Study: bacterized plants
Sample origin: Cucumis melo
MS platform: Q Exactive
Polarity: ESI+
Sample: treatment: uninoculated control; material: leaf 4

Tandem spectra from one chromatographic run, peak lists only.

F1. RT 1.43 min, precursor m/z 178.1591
86.9453:1 88.0215:3 91.0542:4 108.0797:1 119.0493:11 131.9744:1 149.1205:1 172.9529:1 174.7989:1 178.1590:100

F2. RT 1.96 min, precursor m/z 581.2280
301.0732:36 302.0757:10 303.0696:22 303.1414:100

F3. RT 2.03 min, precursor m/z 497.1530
98.9755:2 105.9366:2 175.0641:4 217.0754:14 219.0177:19 235.0857:3 237.0284:10 239.9095:2 259.0859:9 317.1153:2 319.1066:57 337.1166:37 451.1497:100

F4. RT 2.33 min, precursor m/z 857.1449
164.0715:4 202.9742:4 204.0662:8 385.0236:72 397.0235:7 403.0339:100 409.0225:22 415.0341:16 421.0438:16 427.0353:20 811.1356:19

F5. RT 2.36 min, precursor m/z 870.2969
110.0606:2 145.0609:100 153.0663:3 193.0309:3 194.0274:8 195.0114:11 199.0714:12 207.0112:4 211.0718:20 219.0102:3 236.0386:4 264.0327:21 274.1046:2 340.1281:2 393.0747:3 439.2152:3 444.0522:2 777.2531:2

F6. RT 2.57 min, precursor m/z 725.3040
138.0919:3 152.0707:20 166.0862:13 172.0393:12 182.0814:21 194.0813:100 204.0658:93 212.0919:93 259.1079:3 283.1080:5 301.1177:11 315.1328:5 319.1288:10 325.1183:12 333.1447:10 343.1305:3 357.1449:12 508.2085:4

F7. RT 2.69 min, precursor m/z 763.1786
90.9988:2 147.0441:12 179.0563:5 234.0740:44 305.0438:9 315.9871:2 328.3073:2 329.1117:3 342.7663:2 347.0570:2 365.0620:3 389.1324:28 419.0760:5 434.7920:2 437.0844:42 455.0939:8 643.1439:5 763.1859:100

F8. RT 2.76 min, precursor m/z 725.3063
138.0912:16 160.0510:4 166.0862:24 182.0814:100 194.0812:18 200.0912:5 204.0656:21 212.0916:8 259.1075:4 295.1059:5 301.1192:4 311.1012:5 325.1169:6 339.0981:41 357.1082:20 371.1241:49 508.2056:6 536.2046:6

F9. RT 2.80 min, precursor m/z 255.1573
106.0601:1 115.9784:1 208.9977:3 213.0783:2 214.0830:2 215.7537:2 232.0936:16 250.1050:9 255.1573:100

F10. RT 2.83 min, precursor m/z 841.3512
313.1180:25 341.1133:23 359.1246:7 373.1396:100 629.2581:2

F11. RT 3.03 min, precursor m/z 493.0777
160.9978:3 179.0083:9 195.0043:3 196.9739:9 243.0842:6 255.0159:43 261.0954:6 272.9815:16 341.0636:4 417.0703:31 493.0773:100

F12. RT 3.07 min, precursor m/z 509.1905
98.9754:8 116.9862:2 143.0015:2 158.9969:6 170.9966:4 177.0066:2 219.0186:13 237.0291:12 331.1427:29 349.1537:45 463.1852:100

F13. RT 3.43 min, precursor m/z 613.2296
136.0762:23 162.0553:100 207.0655:14 243.1125:5 253.0972:4 255.1128:4 257.0915:4 271.1083:21 273.1238:4 299.1024:30 315.1336:6 317.1133:60 392.0757:4 426.6831:4 434.1717:4 452.1812:7 591.8398:4 613.2274:64

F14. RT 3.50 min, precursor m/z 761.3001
78.0540:3 79.0479:3 111.8932:3 257.9380:4 332.1215:3 382.0089:3 456.4113:4 520.0062:4 543.2194:5 557.2376:5 558.2399:6 613.2994:56 657.2844:27 717.3056:34 761.3009:100

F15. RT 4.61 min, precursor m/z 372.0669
98.9843:100 174.9928:34 251.0003:26 327.0079:3

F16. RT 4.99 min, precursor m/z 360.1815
105.0335:20 106.0369:8 149.0599:100 150.0632:63

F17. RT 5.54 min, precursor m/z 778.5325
81.0701:2 86.0966:15 95.0857:2 111.0441:3 124.9999:6 137.0598:14 146.9819:6 184.0735:100 203.1798:3 231.1746:4 249.1852:3 277.1798:17 295.1904:5 589.4471:21 595.4704:3 621.4736:6 778.5428:2

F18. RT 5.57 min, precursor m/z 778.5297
81.0702:3 86.0966:13 95.0856:3 111.0441:4 124.9999:7 137.0598:21 147.1169:2 184.0735:100 203.1801:4 231.1746:5 249.1851:4 277.1798:25 295.1901:6 589.4470:32 621.4725:8

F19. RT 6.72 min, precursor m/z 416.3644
122.0726:3 123.0805:3 150.0677:20 151.0755:100 152.0820:10 164.0834:4 177.0911:7 178.0946:3 191.1067:28 192.1105:2 205.1226:3 206.1264:2 416.3651:80

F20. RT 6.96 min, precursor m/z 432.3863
109.1013:2 136.0886:2 137.0928:1 138.0988:1 148.8636:1 164.0833:21 165.0909:44 166.0947:45 167.0966:22 205.1220:4 206.1259:6 207.1282:4 209.8122:1 251.2247:1 389.3330:1 432.3873:100

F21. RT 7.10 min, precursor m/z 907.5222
206.1198:3 431.8557:4 441.1941:5 495.1663:6 496.1708:13 541.2103:14 569.2036:100 597.1985:18 628.2167:19 629.2238:41

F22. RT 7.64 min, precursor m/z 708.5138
134.9821:19 145.8095:3 327.0779:16 383.1402:27 422.7039:4 439.2032:59 495.2659:100 551.3301:59 596.4747:29 607.3931:62 663.4542:47

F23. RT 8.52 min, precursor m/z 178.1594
84.9723:2 88.0217:14 113.9639:11 119.0494:9 131.9746:16 131.9968:2 149.9846:5 172.9537:4 178.1592:100

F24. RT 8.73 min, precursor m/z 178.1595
88.0216:12 90.9480:3 91.0544:21 119.0494:51 131.9745:11 159.9703:3 172.9533:3 174.1614:2 178.1592:100

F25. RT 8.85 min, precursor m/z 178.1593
78.0560:1 88.0216:4 91.0541:10 119.0493:21 131.9740:10 135.1042:2 149.1203:2 149.9849:3 150.0078:2 172.9530:2 178.1592:100
